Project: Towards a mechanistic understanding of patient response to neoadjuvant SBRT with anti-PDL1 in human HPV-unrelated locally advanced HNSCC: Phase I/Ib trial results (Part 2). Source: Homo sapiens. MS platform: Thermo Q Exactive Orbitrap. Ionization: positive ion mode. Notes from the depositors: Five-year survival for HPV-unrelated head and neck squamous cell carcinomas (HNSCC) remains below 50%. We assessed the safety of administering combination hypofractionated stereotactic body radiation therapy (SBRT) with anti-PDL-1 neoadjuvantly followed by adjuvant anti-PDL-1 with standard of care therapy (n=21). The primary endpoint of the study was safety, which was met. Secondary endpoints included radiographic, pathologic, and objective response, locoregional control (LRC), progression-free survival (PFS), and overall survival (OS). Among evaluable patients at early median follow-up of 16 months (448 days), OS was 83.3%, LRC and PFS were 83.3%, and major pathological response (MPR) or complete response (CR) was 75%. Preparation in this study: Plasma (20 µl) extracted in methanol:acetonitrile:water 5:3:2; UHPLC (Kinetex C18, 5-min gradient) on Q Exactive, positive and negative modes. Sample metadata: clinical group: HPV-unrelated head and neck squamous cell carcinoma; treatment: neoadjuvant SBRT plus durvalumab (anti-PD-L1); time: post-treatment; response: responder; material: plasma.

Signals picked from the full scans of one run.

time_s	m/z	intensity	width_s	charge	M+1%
190	116.071	1.3e3	5	-	-
191	123.092	5.0e3	5	-	-
191	382.205	4.2e3	2	-	-
191	112.519	2.3e3	3	-	-
191	438.378	2.2e3	15	-	-
191	90.091	2.1e3	14	-	-
191	81.045	8.3e4	2	-	-
191	99.055	2.5e4	3	-	-
191	98.071	1.3e4	3	-	-
191	71.060	1.0e4	3	-	-
191	88.068	8.4e3	17	-	-
191	227.154	2.4e3	8	-	-
191	86.060	2.1e3	13	-	-
191	94.052	1.9e3	4	-	-
191	180.138	1.8e3	9	-	-
191	230.005	1.8e3	7	-	-
191	214.253	1.8e3	4	-	-
191	187.126	1.6e3	2	-	-
192	123.941	4.3e3	5	-	-
192	820.581	2.6e3	5	-	-
192	285.334	2.3e3	13	-	-
192	145.031	2.1e3	4	-	-
192	139.087	2.0e3	4	-	-
192	79.990	7.8e3	4	-	-
192	148.993	5.2e3	4	-	-
192	795.068	3.5e3	13	-	-
192	137.107	2.0e3	6	-	-
192	144.933	1.9e3	12	-	-
192	177.045	1.5e3	6	-	-
192	73.076	1.5e3	5	-	-
193	103.955	3.0e5	28	-	-
193	236.998	1.9e4	15	-	-
193	794.605	1.2e4	2	-	-
193	838.509	9.9e3	2	-	-
193	768.589	8.0e3	2	-	-
193	796.076	7.2e3	3	-	-
193	866.538	6.7e3	3	-	-
193	310.310	6.5e3	3	-	-
193	840.524	6.4e3	4	-	-
193	362.305	5.0e3	3	-	-
193	258.980	4.9e3	2	-	-
193	808.075	4.5e3	3	-	-
193	782.059	4.2e3	14	-	-
193	794.061	4.0e3	5	-	-
193	759.638	3.6e3	4	-	-
193	129.958	3.4e3	22	-	-
193	516.306	3.2e3	11	-	-
193	225.138	3.1e3	14	-	-
193	865.528	2.8e3	13	-	-
193	796.616	2.4e3	8	-	-
193	102.068	2.4e3	36	-	-
193	153.045	2.3e3	8	-	-
193	733.556	2.3e3	5	-	-
193	214.180	2.2e3	7	-	-
193	126.103	2.1e3	8	-	-
193	431.351	2.0e3	5	-	-
193	197.103	1.9e3	8	-	-
193	848.542	1.7e3	4	-	-
193	181.930	3.9e3	3	-	-
193	807.067	2.9e3	12	-	-
193	139.050	2.0e3	4	-	-
194	81.045	9.3e4	2	-	-
194	99.055	2.7e4	2	-	-
194	98.071	1.2e4	3	-	-
194	71.060	9.9e3	2	-	-
194	100.039	5.3e3	6	-	-
195	110.521	2.7e3	8	-	-
195	179.064	2.2e3	11	-	-
195	774.594	1.9e3	2	-	-
195	226.035	1.4e3	5	-	-
196	84.057	7.1e3	3	-	-
196	70.048	2.2e3	13	-	-
196	184.018	1.7e3	6	-	-
196	177.077	2.5e3	5	-	-
196	797.084	1.9e3	7	-	-
197	148.935	4.5e3	14	-	-
197	822.539	3.2e3	4	-	-
197	771.572	3.0e3	8	-	-
197	759.635	2.6e3	10	-	-
197	867.541	2.2e3	5	-	-
197	140.107	1.5e3	6	-	-
197	103.075	1.0e3	4	-	-
197	176.953	4.4e3	8	-	-
198	82.945	5.6e4	15	-	-
198	121.974	4.2e4	15	-	-
198	96.922	8.6e3	11	-	-
198	140.904	7.8e3	8	-	-
198	642.515	6.5e3	2	-	-
198	179.933	6.2e3	8	-	-
198	98.919	4.6e3	4	-	-
198	196.865	4.5e3	10	-	-
198	94.053	4.1e3	8	-	-
198	98.047	3.7e3	4	-	-
198	198.862	3.6e3	7	-	-
198	87.055	3.4e3	13	-	-
198	89.115	3.3e3	16	-	-
198	125.107	2.9e3	7	-	-
198	769.592	2.6e3	4	-	-
198	206.894	2.4e3	10	-	-
198	142.985	2.3e3	7	-	-
198	116.082	2.2e3	4	-	-
198	240.232	2.0e3	3	-	-
198	230.140	1.5e3	4	-	-
198	122.924	7.2e3	6	-	-
198	91.006	5.7e3	5	-	-
198	190.902	5.0e3	9	-	-
198	213.983	4.4e3	14	-	-
198	87.092	3.0e3	10	-	-
198	125.084	2.6e3	11	-	-
198	394.352	2.3e3	13	-	-
198	187.126	2.2e3	7	-	-
198	112.112	2.1e3	8	-	-
198	787.662	2.1e3	7	-	-
198	185.988	1.8e3	8	-	-
198	284.910	1.6e3	9	-	-
198	186.986	1.5e3	6	-	-
199	122.071	1.9e4	2	-	-
199	136.087	1.9e4	6	-	-
199	138.066	1.3e4	7	-	-
199	161.082	1.2e4	4	-	-
199	152.082	7.0e3	5	-	-
199	134.071	7.0e3	5	-	-
199	148.087	5.9e3	7	-	-
199	175.098	5.0e3	4	-	-
199	135.079	5.0e3	7	-	-
199	598.488	4.8e3	2	-	-
199	154.097	4.4e3	7	-	-
199	202.109	4.3e3	4	-	-
199	165.077	3.9e3	13	-	-
199	164.101	2.3e3	4	-	-
199	81.045	1.5e5	4	-	-
199	113.071	1.1e5	5	-	-
199	140.082	1.0e5	2	-	-
199	99.055	4.5e4	6	-	-
199	179.093	3.0e4	3	1	10
199	95.060	2.9e4	6	-	-
199	84.057	1.2e4	6	-	-
199	359.240	6.8e3	3	-	-
199	554.462	5.4e3	2	-	-
199	76.039	5.0e3	6	-	-
199	123.055	5.0e3	4	-	-
199	160.074	4.4e3	7	-	-
199	200.093	3.9e3	3	-	-
199	75.055	3.2e3	4	-	-
199	135.003	2.5e3	9	-	-
199	197.103	2.5e3	8	-	-
199	807.635	2.1e3	11	-	-
199	102.055	2.1e3	7	-	-
199	177.113	1.7e3	8	-	-
199	79.042	1.5e3	4	-	-
199	87.100	1.2e3	3	-	-
200	163.001	4.2e3	14	-	-
200	218.919	1.8e3	6	-	-
200	138.995	3.0e3	11	-	-
200	224.988	2.5e3	7	-	-
200	143.959	1.8e3	5	-	-
201	520.339	1.8e5	10	1	30
201	542.321	7.5e4	9	-	-
201	98.071	1.9e4	4	-	-
201	71.060	1.9e4	3	-	-
201	510.436	6.2e3	2	-	-
201	167.093	5.7e3	9	-	-
201	216.923	4.7e3	14	-	-
201	558.295	3.8e3	11	-	-
201	226.951	3.7e3	14	-	-
201	429.372	3.6e3	7	-	-
201	185.007	3.3e3	23	-	-
201	205.017	3.2e3	15	-	-
201	145.126	3.0e3	31	-	-
201	106.001	2.9e3	14	-	-
201	850.554	2.8e3	3	-	-
201	601.283	2.8e3	9	-	-
201	890.540	2.6e3	9	-	-
201	807.068	2.6e3	4	-	-
201	820.581	2.4e3	7	-	-
201	172.103	2.2e3	6	-	-
201	221.870	2.0e3	6	-	-
201	848.539	1.7e3	4	-	-
201	186.987	1.4e3	2	-	-
201	233.110	4.9e3	28	-	-
201	226.180	3.9e3	23	-	-
201	642.246	3.5e3	5	-	-
201	610.309	3.5e3	8	-	-
201	732.609	3.0e3	6	-	-
201	177.952	2.1e3	7	-	-
201	769.560	2.0e3	4	-	-
201	727.565	1.9e3	6	-	-
201	98.984	1.3e3	3	-	-
202	543.324	2.7e4	9	1	12
202	366.373	1.5e4	5	1	28
202	422.384	6.3e3	2	-	-
202	824.553	3.4e3	3	-	-
202	816.588	3.1e3	13	-	-
202	523.348	2.5e3	8	-	-
202	756.549	2.5e3	8	-	-
202	550.628	2.2e3	3	-	-
202	438.379	2.0e3	3	-	-
202	842.524	1.9e3	4	-	-
202	123.100	1.7e3	24	-	-
202	217.984	1.4e3	3	-	-
203	80.948	1.6e5	15	-	-
203	105.953	1.4e5	20	1	2
203	123.971	1.3e4	9	-	-
203	114.091	1.3e4	53	-	-
203	138.906	1.1e4	13	-	-
203	158.964	1.0e4	8	-	-
203	107.967	1.0e4	8	-	-
203	172.956	3.8e3	18	-	-
203	284.294	2.8e3	3	-	-
203	274.216	2.7e3	3	-	-
203	602.276	2.7e3	6	-	-
203	224.011	2.3e3	10	-	-
203	132.102	2.2e3	20	-	-
203	216.986	2.0e3	6	-	-
203	188.979	1.8e3	3	-	-
203	113.107	1.7e3	4	-	-
203	145.985	4.5e5	22	-	-
203	103.955	3.4e5	7	-	-
203	90.977	5.8e4	17	-	-
203	484.354	4.0e4	4	1	27
203	411.265	3.0e4	4	1	24
203	489.310	1.6e4	4	1	42
203	203.933	1.0e4	15	-	-
203	162.907	9.9e3	11	-	-
203	600.280	8.9e3	9	-	-
203	378.357	8.7e3	2	-	-
203	135.067	7.0e3	7	-	-
203	512.385	6.6e3	4	-	-
203	231.928	6.0e3	12	-	-
203	134.071	6.0e3	3	-	-
203	547.356	5.6e3	5	-	-
203	135.079	5.4e3	4	-	-
203	171.943	5.0e3	12	-	-
203	864.524	3.7e3	5	-	-
203	142.123	3.7e3	30	-	-
203	132.055	2.8e3	5	-	-
203	112.519	2.6e3	9	-	-
203	178.159	2.4e3	12	-	-
203	93.057	2.4e3	13	-	-
203	808.075	2.4e3	9	-	-
203	90.091	2.2e3	3	-	-
203	482.404	2.2e3	5	-	-
203	225.138	2.2e3	8	-	-
203	177.113	2.2e3	4	-	-
203	151.097	1.8e3	9	-	-
203	195.157	1.8e3	3	-	-
204	140.082	6.7e4	3	1	7
204	163.098	2.9e4	3	-	-
204	179.093	2.8e4	4	1	9
204	122.071	2.1e4	3	-	-
204	136.087	1.6e4	4	-	-
204	161.082	1.3e4	4	-	-
204	149.082	9.0e3	4	-	-
204	137.082	7.0e3	6	-	-
204	122.924	5.4e3	5	-	-
204	154.097	5.1e3	5	-	-
204	218.103	4.3e3	3	-	-
204	150.066	4.1e3	6	-	-
204	121.063	3.8e3	6	-	-
204	174.090	3.1e3	4	-	-
204	120.102	2.2e3	25	-	-
204	106.951	1.8e3	7	-	-
204	79.021	1.8e3	4	-	-
204	79.029	1.7e3	7	-	-
204	70.065	1.6e3	5	-	-
204	252.972	1.1e3	3	-	-
205	81.045	1.3e5	2	1	4
205	113.071	8.8e4	4	1	6
205	99.055	4.4e4	2	-	-
205	100.063	2.8e4	2	-	-
205	95.060	2.5e4	3	-	-
205	85.040	2.4e4	2	-	-
205	71.060	1.5e4	3	-	-
205	138.066	1.4e4	3	-	-
205	120.056	8.6e3	3	-	-
205	110.071	8.3e3	3	-	-
205	85.084	7.7e3	4	-	-
205	84.057	7.5e3	4	-	-
205	177.077	3.4e3	3	-	-
205	193.108	2.0e3	3	-	-
205	185.988	1.9e3	19	-	-
205	167.999	1.9e3	6	-	-
205	310.310	2.5e4	2	1	18
205	98.071	2.5e4	2	-	-
205	124.050	1.3e4	4	-	-
205	188.093	4.2e3	6	-	-
205	139.087	3.6e3	12	-	-
205	784.077	3.4e3	5	-	-
205	126.066	3.1e3	2	-	-
205	141.066	2.7e3	4	-	-
205	150.103	2.6e3	11	-	-
205	766.572	2.3e3	4	-	-
205	167.101	1.9e3	5	-	-
205	138.995	1.8e3	3	-	-
205	298.347	1.8e3	8	-	-
205	226.159	1.6e3	7	-	-
206	110.521	3.0e3	7	-	-
206	145.031	2.3e3	16	-	-
206	177.044	2.2e3	7	-	-
207	145.985	4.4e5	11	-	-
207	103.955	3.6e5	9	-	-
207	105.953	1.4e5	7	-	-
207	438.378	2.9e3	5	-	-
207	214.253	2.9e3	14	-	-
207	213.142	2.1e3	12	-	-
207	192.138	2.0e3	3	-	-
207	226.035	1.7e3	6	-	-
207	139.051	2.2e3	6	-	-
208	526.377	2.5e3	6	-	-
208	212.201	3.0e3	4	-	-
208	145.023	2.8e3	10	-	-
208	145.128	2.4e3	7	-	-
208	195.123	2.4e3	9	-	-
208	227.154	2.3e3	17	-	-
208	468.420	2.1e3	5	-	-
208	273.167	2.0e3	5	-	-
208	242.284	1.6e3	7	-	-
209	638.336	6.2e4	2	1	43
209	140.082	5.1e4	2	-	-
209	724.258	3.8e4	2	1	39
209	621.310	2.9e4	2	1	33
209	643.292	2.7e4	3	1	32
209	666.368	2.2e4	3	1	45
209	680.346	3.7e3	2	-	-
209	91.006	3.6e3	7	-	-
209	230.140	1.7e3	5	-	-
209	81.045	9.9e4	3	-	-
209	296.294	5.5e4	3	1	22
209	99.055	3.7e4	3	-	-
209	100.063	2.8e4	2	-	-
209	85.040	2.0e4	3	-	-
209	98.071	1.3e4	3	-	-
209	71.060	9.7e3	3	-	-
209	144.941	2.1e3	9	-	-
209	87.055	2.1e3	3	-	-
209	104.953	1.5e3	6	-	-
210	224.988	2.0e3	3	-	-
210	145.025	1.9e3	5	-	-
210	601.485	1.7e3	10	-	-
210	137.025	1.7e3	3	-	-
210	394.352	1.5e3	3	-	-
210	336.326	7.4e3	3	-	-
211	184.112	2.3e3	17	-	-
211	369.351	2.4e4	7	1	30
211	798.539	2.3e3	10	-	-
211	112.896	2.1e3	5	-	-
212	148.981	2.0e3	4	-	-
212	742.574	1.6e3	7	-	-
212	105.953	1.1e5	6	-	-
212	154.990	6.9e3	12	-	-
212	244.190	4.1e3	16	-	-
212	138.995	1.8e3	9	-	-
212	526.430	1.6e3	3	-	-
213	110.020	3.1e4	5	-	-
213	104.107	1.2e4	6	-	-
213	182.985	8.8e3	11	-	-
213	172.956	3.8e3	11	-	-
213	172.152	3.3e3	17	-	-
213	512.467	3.2e3	9	-	-
213	109.522	3.0e3	3	-	-
213	628.551	2.9e3	7	-	-
213	132.957	2.5e3	12	-	-
213	205.017	2.5e3	14	-	-
213	261.130	2.2e3	18	-	-
213	482.404	2.1e3	5	-	-
213	89.507	1.7e3	7	-	-
213	79.021	1.6e3	6	-	-
213	152.118	1.5e3	6	-	-
213	137.082	7.8e3	5	-	-
213	135.067	6.4e3	4	-	-
213	91.006	4.4e3	5	-	-
213	128.107	4.2e3	21	-	-
213	145.033	2.6e3	9	-	-
213	195.157	2.2e3	4	-	-
213	214.180	2.1e3	10	-	-
213	141.066	1.9e3	5	-	-
214	252.195	2.9e3	3	-	-
214	522.597	2.8e3	8	-	-
214	144.933	2.8e3	12	-	-
214	167.998	2.5e3	11	-	-
214	299.110	2.2e3	3	-	-
214	172.103	2.2e3	11	-	-
214	468.388	1.9e3	6	-	-
214	184.018	1.8e3	11	-	-
214	228.232	1.5e3	7	-	-
214	90.507	6.7e3	3	-	-
214	240.121	5.9e3	13	-	-
214	200.070	3.9e3	11	-	-
214	219.976	3.6e3	8	-	-
214	144.838	2.9e3	17	-	-
214	112.112	2.0e3	13	-	-
214	234.040	1.7e3	4	-	-
215	101.071	3.1e5	59	1	4
215	124.087	3.0e5	45	1	7
215	103.955	2.7e5	3	-	-
215	111.020	7.8e4	30	-	-
215	88.112	4.8e4	33	-	-
215	118.086	4.7e4	14	1	6
215	163.098	3.6e4	4	1	10
215	102.091	3.4e4	20	1	7
